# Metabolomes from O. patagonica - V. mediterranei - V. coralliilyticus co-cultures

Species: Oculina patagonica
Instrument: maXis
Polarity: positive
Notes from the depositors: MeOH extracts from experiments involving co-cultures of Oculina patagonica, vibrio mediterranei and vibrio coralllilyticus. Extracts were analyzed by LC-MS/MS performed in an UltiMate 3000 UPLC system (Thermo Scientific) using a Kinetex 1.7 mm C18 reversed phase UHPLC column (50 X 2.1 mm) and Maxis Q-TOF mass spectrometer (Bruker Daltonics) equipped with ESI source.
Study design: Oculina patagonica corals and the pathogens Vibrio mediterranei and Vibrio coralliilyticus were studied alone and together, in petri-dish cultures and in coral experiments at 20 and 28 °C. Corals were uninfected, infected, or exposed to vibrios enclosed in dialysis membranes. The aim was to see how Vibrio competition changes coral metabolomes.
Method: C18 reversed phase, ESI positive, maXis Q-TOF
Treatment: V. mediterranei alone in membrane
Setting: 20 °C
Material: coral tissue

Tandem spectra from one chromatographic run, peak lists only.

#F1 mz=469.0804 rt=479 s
strong (>30%): 469.0808
medium (5-30%): 133.0635 179.0002 210.8294 212.2417 226.0343 230.2482 297.1230 300.1538 343.0120 362.0401 400.1026 429.3291 450.8358

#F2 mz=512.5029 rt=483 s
strong (>30%): 256.2676 283.2619
medium (5-30%): 171.1408 209.1576 228.2322 229.2352 230.2376 256.2292 257.2628 274.2745 284.2679 311.3087 418.7938 512.5064

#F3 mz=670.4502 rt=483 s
strong (>30%): 622.0319 670.4480
medium (5-30%): 126.0205 173.0826 248.9145 256.8201 290.2845 302.2054 477.1909 486.1086 575.0769 575.5073 624.0339 667.5577

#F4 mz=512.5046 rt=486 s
strong (>30%): 256.2645 283.2601 512.5067
medium (5-30%): 180.8927 228.2316 284.2661 345.8148 356.9560 395.3428 458.3231 476.0202 510.4206 510.5114
weak (<5%): 455.8270

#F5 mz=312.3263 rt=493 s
strong (>30%): 312.3269
medium (5-30%): 142.0049 172.1848 177.0322 185.1221 196.2105 201.2045 202.8574 227.0563 257.2784
weak (<5%): 213.8539 295.0828

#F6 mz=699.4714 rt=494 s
strong (>30%): 699.4793
medium (5-30%): 180.9100 186.1129 222.0973 268.8205 319.2630 342.1079 358.3437 409.2611 476.2043 540.2885 545.1024 559.9885 603.5582

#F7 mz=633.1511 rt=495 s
strong (>30%): 633.1494
medium (5-30%): 223.0594 225.0634 227.0535 268.9747 283.0361 285.0123 287.0108 355.0788 356.0716 357.0847 358.0621 359.0334 359.0742

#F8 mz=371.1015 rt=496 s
strong (>30%): 267.0032 281.0516 285.0107 286.0105 299.0647
medium (5-30%): 149.0419 167.0597 265.0187 268.0014 268.9778 287.0099 301.0686 355.0752 368.4293

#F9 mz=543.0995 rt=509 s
strong (>30%): 543.1015
medium (5-30%): 207.1304 208.0321 210.1587 224.0787 225.0542 227.0397 233.0740 256.2603 285.2814 312.2995 317.2450 397.3744 446.6889

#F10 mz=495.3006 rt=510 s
strong (>30%): 495.3053
medium (5-30%): 107.9677 261.2532 262.8548 323.8127 326.8215 337.7939 344.8092 397.8077 406.7882 476.4176
weak (<5%): 171.0154 259.1246 357.1918

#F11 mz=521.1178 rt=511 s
strong (>30%): 223.0644 225.0430 281.0508 299.0610
medium (5-30%): 147.0636 149.0447 167.0547 207.0328 224.0647 226.0417 282.0500 300.0629 301.0559 400.9857

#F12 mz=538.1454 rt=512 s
strong (>30%): 223.0645 225.0452 281.0519 282.2818 299.0615 300.0635
medium (5-30%): 149.0464 207.0350 224.0709 282.0475 283.2856 301.0601 345.9738 418.9975

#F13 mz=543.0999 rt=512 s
strong (>30%): 543.0994
weak (<5%): 159.0246 207.0257 223.0604 223.0780 227.0382 240.1054 282.0558 299.0578 300.0583 306.0205 311.3070 360.3255 540.5159

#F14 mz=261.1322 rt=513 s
strong (>30%): 261.1314
medium (5-30%): 97.0960 183.0906 184.0852 189.8633 203.0904 232.8829

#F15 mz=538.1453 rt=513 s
strong (>30%): 223.0639 281.0550 282.2818 283.2856 299.0626 415.0357 418.9855
medium (5-30%): 167.0653 207.0314 225.0562 283.0503 284.2894 326.9680 346.9797

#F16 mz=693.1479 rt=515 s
strong (>30%): 693.1523
medium (5-30%): 190.9003 191.9036 223.0600 282.0365 285.0144 287.0090 300.0744 360.0237 369.2518 495.3074 618.9727 631.5703 689.5061

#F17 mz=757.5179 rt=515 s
strong (>30%): 757.5227
medium (5-30%): 140.8973 175.1315 186.1268 233.1785 301.9651 392.1530 436.9766 447.2800 587.4019 617.5642 705.2132 727.4991 753.5216

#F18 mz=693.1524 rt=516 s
strong (>30%): 356.0742 693.1603
medium (5-30%): 119.0827 148.0053 219.0868 301.0359 342.0148 357.0657 358.0685 410.2423 571.9421 616.3995 651.3813 689.5112

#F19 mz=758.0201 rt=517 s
strong (>30%): 758.0154
medium (5-30%): 126.0265 185.0766 230.1358 301.1375 371.2440 415.0854 426.2527 499.3897 511.3107 608.4754 643.5288 679.4448 756.5134

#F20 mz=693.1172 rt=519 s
strong (>30%): 693.1147
medium (5-30%): 124.9998 145.0303 190.9045 203.0880 252.1127 265.1772 284.2777 325.2355 347.0256 423.1377 476.0142 478.0200 508.6858

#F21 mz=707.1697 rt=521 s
strong (>30%): 707.1682
medium (5-30%): 225.0472 356.0781 357.0777
weak (<5%): 148.0650 223.0656 224.0627 267.0753 269.9966 283.0449 301.0559 343.0117 357.1255 361.0266

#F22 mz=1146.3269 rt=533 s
strong (>30%): 355.0697 356.0696
medium (5-30%): 140.0527 167.0606 225.0442 227.0403 281.0477 299.0736 359.0278 371.0744 429.0898 430.0898 432.0880 944.1115

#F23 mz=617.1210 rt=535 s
strong (>30%): 617.1183
medium (5-30%): 225.0506 226.0416 285.0010 299.0668 302.0577 455.9945 477.9890 540.0095 558.0206
weak (<5%): 223.0562 274.9334 281.0497 359.0610

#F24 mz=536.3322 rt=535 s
strong (>30%): 253.0455 282.2787 309.1058 365.1693
medium (5-30%): 217.8123 281.2967 283.2798 299.3059 300.3147 310.1053 336.8140 363.7981 366.1673 499.2786

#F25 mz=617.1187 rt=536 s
strong (>30%): 617.1214
medium (5-30%): 223.0643 225.0443
weak (<5%): 227.0398 281.0522 285.0152 299.0629 300.0673 301.0612 357.0672 413.9813 477.9973 539.9995 558.0097

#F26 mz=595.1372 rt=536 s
strong (>30%): 223.0662 281.0521 299.0621 355.0723
medium (5-30%): 207.0364 225.0436 267.0031 283.0412 285.0131 286.0187 300.0645 301.0601 356.0695 357.0755

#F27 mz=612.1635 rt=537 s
strong (>30%): 223.0654 225.0434 281.0526 299.0612 355.0699 356.0675
medium (5-30%): 207.0320 224.0647 282.0502 285.0112 297.0846 300.0643 301.0564 357.0699

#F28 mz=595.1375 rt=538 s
strong (>30%): 225.0439 281.0547 299.0636 355.0714
medium (5-30%): 207.0353 223.0666 224.0643 226.0436 267.0028 282.0562 285.0143 300.0680 301.0593 356.0748

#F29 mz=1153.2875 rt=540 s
strong (>30%): 300.0641 355.0667 357.0676 360.0369 371.1023 372.1042 431.0813 446.1218 1151.2766 1153.2869
medium (5-30%): 299.0597 356.0731 429.0932 432.0895

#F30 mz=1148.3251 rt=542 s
strong (>30%): 299.0637 355.0674 356.0685 357.0693 359.0309 371.1019 429.0909 445.1212
medium (5-30%): 297.0818 361.0246 372.1010 430.0844 431.0927 505.0896

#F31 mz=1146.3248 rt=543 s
strong (>30%): 355.0709 356.0668 357.0629 371.1002
medium (5-30%): 221.0858 281.0529 285.0073 299.0614 359.0280 372.1039 373.0960 429.0901 445.1165 446.1200

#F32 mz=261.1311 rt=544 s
strong (>30%): 261.1332
medium (5-30%): 107.0565 147.0920 157.0979 167.8592 174.0661 175.0900 178.1028 201.1445 217.1221 230.8627
weak (<5%): 176.1113 206.9586

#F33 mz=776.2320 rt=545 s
strong (>30%): 281.0548 299.0604 355.0707 356.0691 371.0986 429.0893
medium (5-30%): 223.0636 225.0410 266.9963 285.0130 341.0195 357.0713 359.0309 430.0869

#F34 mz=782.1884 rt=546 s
strong (>30%): 782.1825
medium (5-30%): 223.0634 224.0642 225.0444 268.0017 283.0526 299.0561 355.0683 356.0685 357.0679 358.0673 359.0627 361.0280
weak (<5%): 360.0215

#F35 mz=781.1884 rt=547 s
strong (>30%): 356.0700 781.1861
medium (5-30%): 223.0652 224.0621 225.0661 281.0521 299.0660 300.0639 342.0230 355.0693 357.0641 358.0691 361.0279 430.0814

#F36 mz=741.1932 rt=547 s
strong (>30%): 149.0466 167.0613 168.0560 239.0928 281.0503 299.0640 300.0651 341.0182 344.9806 359.0309 360.0263 415.0383
medium (5-30%): 221.0799 355.0706

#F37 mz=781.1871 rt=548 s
strong (>30%): 781.1893
medium (5-30%): 169.0553 175.0826 207.0322 223.0640 237.2188 299.0605 300.0577 343.0332 355.0696 356.0682 357.0685 358.0575 359.0367

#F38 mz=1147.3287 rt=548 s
strong (>30%): 299.0658 355.0704 356.0721 359.0322 371.1082 372.1014 429.0851 431.0834 445.1231 446.1267
medium (5-30%): 223.0670 297.0881 373.0969 430.0915

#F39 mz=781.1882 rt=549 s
strong (>30%): 781.1864
medium (5-30%): 147.0774 169.0612 184.0709 226.0640 252.1935 299.0640 300.0546 355.0747 356.0672 357.0588 430.1165 445.2665 779.3294

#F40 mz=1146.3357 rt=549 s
strong (>30%): 299.0602 355.0698 371.1031 429.0852 445.1088 503.1045
medium (5-30%): 221.0601 281.0495 285.0104 359.0213 372.0973 430.0885 446.1038 447.1184

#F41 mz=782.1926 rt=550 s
strong (>30%): 162.9162 181.9433 184.0726 190.9057 223.0650 254.1327 268.9905 299.0599 357.0700 403.2819 404.2129 517.2659 780.5751 782.1899

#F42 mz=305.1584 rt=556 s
strong (>30%): 305.1585
medium (5-30%): 127.0865 199.9653 234.9049 250.1276

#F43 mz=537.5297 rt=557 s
strong (>30%): 281.2951 282.2769 283.2784
medium (5-30%): 95.0918 262.8555 299.3082 300.3060 318.7909 319.7861 363.7810 371.1670 408.7992 409.7869 426.8002

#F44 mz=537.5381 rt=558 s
strong (>30%): 282.2825 283.2827
medium (5-30%): 161.0959 200.0361 262.2497 274.8053 282.2280 299.3228 304.6831 319.7979 334.7971 363.7831 365.1670 426.8100

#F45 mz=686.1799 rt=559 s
strong (>30%): 223.0630 224.0652 225.0463 299.0662 355.0724 356.0724
medium (5-30%): 191.9033 226.0478 267.0033 281.0546 285.0143 298.0748 341.0203 436.3513

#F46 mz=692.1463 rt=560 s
strong (>30%): 692.1408
medium (5-30%): 148.0066 190.9153 282.0548 287.0080 356.0732 357.0686 522.5511
weak (<5%): 224.0593 225.0645 226.0592 355.0750 355.0927 358.0619

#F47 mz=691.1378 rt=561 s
strong (>30%): 691.1369
medium (5-30%): 223.0659 224.0688 225.0606 281.0511 299.0594 301.0603 355.0716 356.0674 357.0725 358.0737 360.0316
weak (<5%): 227.0465 431.0871

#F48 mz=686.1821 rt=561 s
strong (>30%): 223.0651 299.0587 355.0730 356.0692
medium (5-30%): 207.0311 225.0448 226.0423 266.9999 281.0515 282.0536 285.0146 297.0845 300.0617 429.0921

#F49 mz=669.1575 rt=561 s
strong (>30%): 225.0446 281.0546 299.0592 355.0675 356.0743 622.0292
medium (5-30%): 209.0225 223.0636 266.9969 324.9865 341.0204 357.0700 358.0806 359.0309

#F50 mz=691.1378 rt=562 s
strong (>30%): 691.1310
medium (5-30%): 190.9025 223.0617 224.0571 225.0696 283.0638 287.0041 299.0524 300.0590 301.0591 355.0643 356.0671 357.0710 431.0823

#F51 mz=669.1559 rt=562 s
strong (>30%): 225.0455 281.0497 285.0080 299.0607 355.0757 356.0754 357.0673 359.0267 622.0271
medium (5-30%): 126.0164 223.0626 266.9949 283.0468 297.0794

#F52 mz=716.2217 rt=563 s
strong (>30%): 223.0629 225.0472 237.0811 239.0578 299.0569 355.0659
medium (5-30%): 207.0247 238.0782 281.0486 285.0089 298.1249 341.0168 356.0692 359.0167

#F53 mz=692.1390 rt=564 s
strong (>30%): 148.0066 692.1334
medium (5-30%): 117.9528 157.0543 224.0632 282.0551 299.0504 355.0828 383.1949 390.2490 408.2581 410.2282 635.3218 659.3959

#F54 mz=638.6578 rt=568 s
strong (>30%): 310.3128 311.3189
medium (5-30%): 97.1040 137.0568 154.0712 204.9192 309.2352 309.3156 327.3448 347.2509 355.3630 371.2289 593.5911 594.5948

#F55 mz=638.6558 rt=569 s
strong (>30%): 310.3122
medium (5-30%): 142.9475 154.0788 205.0924 305.1004 309.3197 311.2542 311.3222 327.3320 328.3435 593.5931
weak (<5%): 179.0919 283.2787 327.3720

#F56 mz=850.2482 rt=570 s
strong (>30%): 299.0632 355.0710 356.0708
medium (5-30%): 223.0647 281.0532 285.0108 297.0854 341.0156 357.0699 359.0310 371.1004 372.1078 429.0912 445.1248

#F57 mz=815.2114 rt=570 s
strong (>30%): 221.0846 239.0941 281.0541 299.0647 355.0725
medium (5-30%): 149.0460 225.0442 266.9992 285.0112 341.0221 356.0725 360.0263 400.9828 415.0372

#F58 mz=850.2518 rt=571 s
strong (>30%): 355.0696 356.0703 359.0286
medium (5-30%): 223.0629 266.9996 281.0513 285.0101 299.0619 341.0162 357.0684 360.0287 371.1025 429.0877 430.0929

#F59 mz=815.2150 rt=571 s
strong (>30%): 239.0985 299.0623 355.0708 359.0310
medium (5-30%): 149.0437 167.0589 221.0854 225.0391 281.0494 285.0116 286.0128 356.0750 357.0727 415.0397

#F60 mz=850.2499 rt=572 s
strong (>30%): 299.0624 355.0693 356.0668 359.0264 371.1003
medium (5-30%): 223.0631 281.0473 285.0103 341.0154 357.0672 360.0310 372.1007 373.0879 429.0899

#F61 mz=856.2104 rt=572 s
strong (>30%): 357.0754 856.2071
medium (5-30%): 223.0673 282.0489 298.0842 300.0654 301.0511 355.0746 356.0709 358.0685 359.0306 360.0336 361.0264 371.1021

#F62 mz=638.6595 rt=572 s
strong (>30%): 309.3281 310.3103 327.3357
medium (5-30%): 311.3150 328.3464 593.5928 594.5904
weak (<5%): 109.0973 282.2842 310.3812 311.0731 454.1989 469.1928 471.2160

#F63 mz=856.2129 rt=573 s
strong (>30%): 140.0889 281.0473 299.0701 356.0649 358.0684 856.2110
medium (5-30%): 223.0695 225.0633 361.0341 401.3150 430.0816 431.0824 706.0987 842.7469

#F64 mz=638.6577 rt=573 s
strong (>30%): 310.3109 327.3360
medium (5-30%): 309.3255 311.3159 328.3418 593.6000
weak (<5%): 153.0026 211.0750 281.1026 301.1721 363.2654 554.0087 594.5967 622.0173

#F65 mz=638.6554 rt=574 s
strong (>30%): 310.3103 311.3144 327.3386
medium (5-30%): 309.3268 328.3412 593.6086
weak (<5%): 172.0116 191.8962 283.0795 299.3113 366.9869 470.1061 470.9818 635.4333

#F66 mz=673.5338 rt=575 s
strong (>30%): 615.5787
medium (5-30%): 109.1044 218.1978 261.1366 286.8148 324.9982 379.2693 508.3781 582.2521 615.5212 616.5693 616.6002 617.5956 671.1641

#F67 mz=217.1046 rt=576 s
strong (>30%): 217.1015
medium (5-30%): 135.9335 187.1163

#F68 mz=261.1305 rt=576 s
strong (>30%): 261.1302
medium (5-30%): 138.9878 215.8816 220.8615 232.8991

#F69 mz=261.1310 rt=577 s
strong (>30%): 261.1340
medium (5-30%): 119.0588 192.8765
weak (<5%): 159.0771

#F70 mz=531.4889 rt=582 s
strong (>30%): 363.8049 531.4948
medium (5-30%): 109.0818 135.0794 190.8929 195.8701 210.8140 316.7254 318.7980 337.0976 379.8143 406.8354 422.8151 426.0020

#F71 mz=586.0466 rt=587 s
strong (>30%): 269.9538 474.3212 475.3085 530.3734 531.3792 558.0150 586.0519
medium (5-30%): 99.0996 184.0350 259.0645 314.1815 426.2219 439.1977 476.9987

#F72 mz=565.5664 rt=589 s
strong (>30%): 282.2811 310.3063
medium (5-30%): 124.0838 125.0671 188.9032 271.0817 281.2611 281.3033 284.2911 299.3090 309.3191 311.3063 327.3379 563.3740

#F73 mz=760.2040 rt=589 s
strong (>30%): 223.0648 285.0089 299.0614 355.0640 356.0714 359.0221
medium (5-30%): 225.0425 267.0118 268.0037 281.0491 283.0467 301.0579 341.0159 371.0982

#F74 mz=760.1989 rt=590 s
strong (>30%): 223.0652 281.0508 299.0621 355.0718
medium (5-30%): 207.0327 225.0461 267.0012 282.0562 285.0152 341.0230 356.0795 357.0765 359.0388 371.1041

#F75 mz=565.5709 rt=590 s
strong (>30%): 282.2775 310.3099
medium (5-30%): 134.0668 151.1479 281.2921 282.2399 283.2872 299.3088 311.2986 315.0660 327.3404 398.7219 517.4957 562.3304

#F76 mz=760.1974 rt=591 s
strong (>30%): 223.0655 281.0540 299.0655 355.0721 359.0321 360.0285
medium (5-30%): 149.0481 225.0491 266.9955 286.0142 304.0293 356.0694 430.0927 589.9182

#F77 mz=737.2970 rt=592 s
strong (>30%): 569.3878
medium (5-30%): 194.9967 210.1200 286.0060 325.0767 345.1466 421.3803 433.2955 434.3119 457.2578 570.3740 570.4108 734.7506 735.5200

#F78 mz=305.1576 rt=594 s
strong (>30%): 108.0872 145.9840 151.9421 168.0573 197.1232 203.0167 209.9353 215.8930 217.9023 220.0613 245.8964 251.9782 253.9033 303.1411

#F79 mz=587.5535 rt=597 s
strong (>30%): 558.0151 587.5488
medium (5-30%): 115.9629 117.9614 171.0642 289.9414 302.2447 349.9568 393.9667 413.9706 414.9754 456.0033 475.9893 559.0179

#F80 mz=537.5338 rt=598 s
strong (>30%): 282.2822 318.7946 363.7887
medium (5-30%): 186.9939 249.1776 273.7940 289.8098 299.2408 336.8028 337.8075 371.1655 415.8051 453.7830 472.7357

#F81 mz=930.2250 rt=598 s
strong (>30%): 223.0644 299.0570 355.0713 356.0724 357.0684 358.0644 373.0985 431.0836 432.0822 930.2183
medium (5-30%): 283.0454 301.0583 361.0182 429.0930

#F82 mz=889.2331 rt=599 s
strong (>30%): 167.0594 239.0899 281.0526 341.0231 355.0718 359.0304 362.0225 429.0892
medium (5-30%): 221.0844 240.0949 299.0577 360.0304 361.0363 778.9625

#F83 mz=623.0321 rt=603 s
strong (>30%): 477.9889 540.0076 558.0206 623.0338
medium (5-30%): 168.0035 289.9428 331.9507 351.9605 393.9707 413.9734 415.9730 455.9887 475.9928 541.0067

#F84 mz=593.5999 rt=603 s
strong (>30%): 309.3212 310.3181 311.3121
medium (5-30%): 117.9582 169.9774 193.0725 273.0688 281.2941 311.0161 312.0117 327.3305 332.9917 514.0302 593.5918

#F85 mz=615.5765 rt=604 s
strong (>30%): 615.5779
medium (5-30%): 119.9529 145.0665 225.0429 236.9842 315.0186 333.1296 351.0105 463.1526 464.9372 492.0136 571.4769 571.5189 597.5357

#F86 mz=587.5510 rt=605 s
strong (>30%): 558.0143 587.5426
medium (5-30%): 156.9454 185.0925 286.0086 302.0111 331.9471 351.0062 463.9343 475.9569 484.2204 504.9761 542.5184 586.0404

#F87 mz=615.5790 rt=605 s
strong (>30%): 615.5815
medium (5-30%): 101.0597 115.9710 220.9860 268.1129 306.9550 333.1604 343.1247 352.0237 371.0032 503.4560 573.5002 599.0793 612.4844

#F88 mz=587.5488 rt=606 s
strong (>30%): 558.0096 587.5470
medium (5-30%): 135.0817 142.9373 190.8973 245.0273 261.8935 330.0354 343.8171 371.9683 475.9967 478.9858 550.2606 558.0726

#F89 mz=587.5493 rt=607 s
strong (>30%): 558.0154 587.5405
medium (5-30%): 152.9489 162.9105 208.0195 265.7934 267.0977 314.9488 332.0081 338.9689 505.9444 511.9033 543.3825 585.2877

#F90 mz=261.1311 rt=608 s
strong (>30%): 261.1306
medium (5-30%): 161.0477 183.0928 202.8683 210.8878 211.8857 216.8875 220.8716 230.8688
weak (<5%): 178.1652 218.1641

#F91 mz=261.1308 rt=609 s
strong (>30%): 261.1319
medium (5-30%): 179.1080 192.8714 193.8805 217.8878 220.8794 229.1310 230.8702 259.1130
weak (<5%): 184.1001 188.1076 233.9018
